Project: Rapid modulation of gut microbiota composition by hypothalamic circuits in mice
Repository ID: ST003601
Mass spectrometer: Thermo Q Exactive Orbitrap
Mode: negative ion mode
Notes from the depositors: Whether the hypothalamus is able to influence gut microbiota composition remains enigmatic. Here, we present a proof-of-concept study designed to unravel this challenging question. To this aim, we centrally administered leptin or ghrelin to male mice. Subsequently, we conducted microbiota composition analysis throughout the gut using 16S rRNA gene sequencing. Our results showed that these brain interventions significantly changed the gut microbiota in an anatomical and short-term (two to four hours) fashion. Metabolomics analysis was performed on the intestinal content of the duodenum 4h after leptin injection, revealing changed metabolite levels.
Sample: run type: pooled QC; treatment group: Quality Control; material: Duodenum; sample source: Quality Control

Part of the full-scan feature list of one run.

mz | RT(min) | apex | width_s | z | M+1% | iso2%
261.007 | 1.66 | 4.2e5 | 10 | - | - | -
261.091 | 1.66 | 4.1e5 | 10 | - | - | -
204.982 | 1.66 | 3.3e5 | 16 | - | - | -
469.281 | 1.66 | 1.9e5 | 13 | - | - | -
413.219 | 1.66 | 1.7e5 | 13 | - | - | -
423.275 | 1.66 | 8.3e4 | 13 | - | - | -
137.037 | 1.72 | 5.8e5 | 13 | - | - | -
273.038 | 1.72 | 3.8e5 | 13 | - | - | -
174.078 | 1.72 | 2.3e5 | 13 | - | - | -
388.180 | 1.72 | 1.6e5 | 13 | - | - | -
427.199 | 1.72 | 1.3e5 | 10 | - | - | -
139.008 | 1.72 | 7.4e4 | 13 | - | - | -
411.203 | 1.72 | 5.5e4 | 20 | - | - | -
122.026 | 1.72 | 4.5e4 | 43 | - | - | -
71.014 | 1.77 | 4.6e5 | 13 | - | - | -
188.094 | 1.77 | 4.5e5 | 13 | - | - | -
380.160 | 1.77 | 4.1e5 | 10 | - | - | -
379.213 | 1.77 | 2.0e5 | 23 | - | - | -
187.026 | 1.77 | 2.0e5 | 20 | - | - | -
275.024 | 1.77 | 1.9e5 | 13 | - | - | -
243.968 | 1.77 | 1.6e5 | 56 | - | - | -
377.197 | 1.77 | 1.4e5 | 20 | - | - | -
189.078 | 1.77 | 1.4e5 | 13 | - | - | -
492.278 | 1.77 | 1.4e5 | 20 | - | - | -
415.199 | 1.77 | 1.1e5 | 10 | - | - | -
230.104 | 1.77 | 9.3e4 | 13 | - | - | -
159.031 | 1.83 | 4.8e5 | 20 | - | - | -
374.139 | 1.83 | 2.8e5 | 13 | - | - | -
109.042 | 1.83 | 3.9e4 | 23 | - | - | -
274.039 | 1.88 | 5.2e5 | 10 | - | - | -
346.170 | 1.88 | 3.7e5 | 16 | - | - | -
366.102 | 1.88 | 3.7e5 | 13 | - | - | -
389.091 | 1.88 | 3.2e5 | 13 | - | - | -
162.840 | 1.88 | 2.9e5 | 16 | - | - | -
160.843 | 1.88 | 2.5e5 | 56 | - | - | -
629.335 | 1.88 | 2.5e5 | 13 | - | - | -
317.034 | 1.88 | 2.2e5 | 13 | - | - | -
480.279 | 1.88 | 1.9e5 | 13 | 1 | 42 | -
516.290 | 1.88 | 1.4e5 | 26 | - | - | -
527.268 | 1.88 | 1.4e5 | 13 | - | - | -
418.227 | 1.88 | 1.2e5 | 26 | - | - | -
307.086 | 1.88 | 9.8e4 | 13 | - | - | -
639.413 | 1.88 | 9.5e4 | 13 | - | - | -
309.102 | 1.88 | 8.8e4 | 10 | - | - | -
164.837 | 1.88 | 8.5e4 | 23 | - | - | -
88.988 | 1.88 | 6.4e4 | 59 | - | - | -
180.880 | 1.94 | 5.0e5 | 16 | - | - | -
350.107 | 1.94 | 4.6e5 | 13 | - | - | -
222.012 | 1.94 | 3.3e5 | 13 | - | - | -
360.149 | 1.94 | 2.8e5 | 16 | 1 | 21 | -
416.212 | 1.94 | 1.8e5 | 13 | - | - | -
362.165 | 1.94 | 1.7e5 | 20 | - | - | -
499.273 | 1.94 | 1.2e5 | 16 | - | - | -
171.031 | 1.94 | 7.0e4 | 36 | - | - | -
79.957 | 1.94 | 6.7e4 | 16 | - | - | -
857.525 | 1.94 | 4.6e4 | 13 | - | - | -
385.187 | 1.99 | 4.5e5 | 13 | - | - | -
111.010 | 1.99 | 1.6e5 | 29 | - | - | -
195.812 | 1.99 | 8.7e4 | 29 | - | - | -
199.806 | 1.99 | 6.5e4 | 26 | - | - | -
135.021 | 1.99 | 6.3e4 | 33 | - | - | -
187.062 | 1.99 | 4.6e4 | 46 | - | - | -
231.993 | 2.04 | 6.0e5 | 16 | - | - | -
60.254 | 2.04 | 3.5e5 | 10 | - | - | -
157.015 | 2.04 | 3.0e5 | 10 | - | - | -
151.045 | 2.04 | 2.6e5 | 13 | - | - | -
291.036 | 2.04 | 2.6e5 | 13 | - | - | -
478.317 | 2.04 | 2.4e5 | 23 | 1 | 48 | -
336.973 | 2.04 | 2.1e5 | 13 | - | - | -
235.065 | 2.04 | 2.0e5 | 13 | - | - | -
287.003 | 2.04 | 1.8e5 | 16 | - | - | -
366.940 | 2.04 | 1.5e5 | 13 | - | - | -
183.001 | 2.04 | 1.2e5 | 82 | - | - | -
84.991 | 2.04 | 1.2e5 | 105 | - | - | -
427.257 | 2.04 | 1.2e5 | 20 | - | - | -
247.076 | 2.04 | 1.1e5 | 13 | - | - | -
525.252 | 2.04 | 1.0e5 | 16 | - | - | -
378.160 | 2.04 | 8.3e4 | 23 | - | - | -
126.930 | 2.04 | 6.6e4 | 72 | - | - | -
140.988 | 2.04 | 4.5e4 | 26 | - | - | -
124.989 | 2.10 | 6.7e5 | 10 | - | - | -
124.993 | 2.10 | 4.5e5 | 10 | - | - | -
127.005 | 2.10 | 3.4e5 | 16 | - | - | -
101.026 | 2.10 | 2.5e5 | 13 | - | - | -
155.875 | 2.10 | 2.5e5 | 39 | - | - | -
368.937 | 2.10 | 2.4e5 | 13 | - | - | -
300.952 | 2.10 | 2.4e5 | 16 | - | - | -
258.025 | 2.10 | 2.0e5 | 13 | - | - | -
143.036 | 2.10 | 1.6e5 | 16 | - | - | -
302.950 | 2.10 | 1.5e5 | 10 | - | - | -
157.873 | 2.10 | 1.5e5 | 20 | - | - | -
74.025 | 2.10 | 1.3e5 | 20 | - | - | -
162.024 | 2.10 | 1.1e5 | 13 | - | - | -
383.172 | 2.10 | 1.1e5 | 20 | - | - | -
862.664 | 2.10 | 9.2e4 | 13 | - | - | -
122.001 | 2.10 | 8.4e4 | 43 | - | - | -
90.993 | 2.10 | 6.2e4 | 62 | - | - | -
305.070 | 2.15 | 5.8e5 | 13 | - | - | -
532.244 | 2.15 | 4.1e5 | 16 | - | - | -
865.506 | 2.15 | 4.0e5 | 17 | 1 | 54 | -
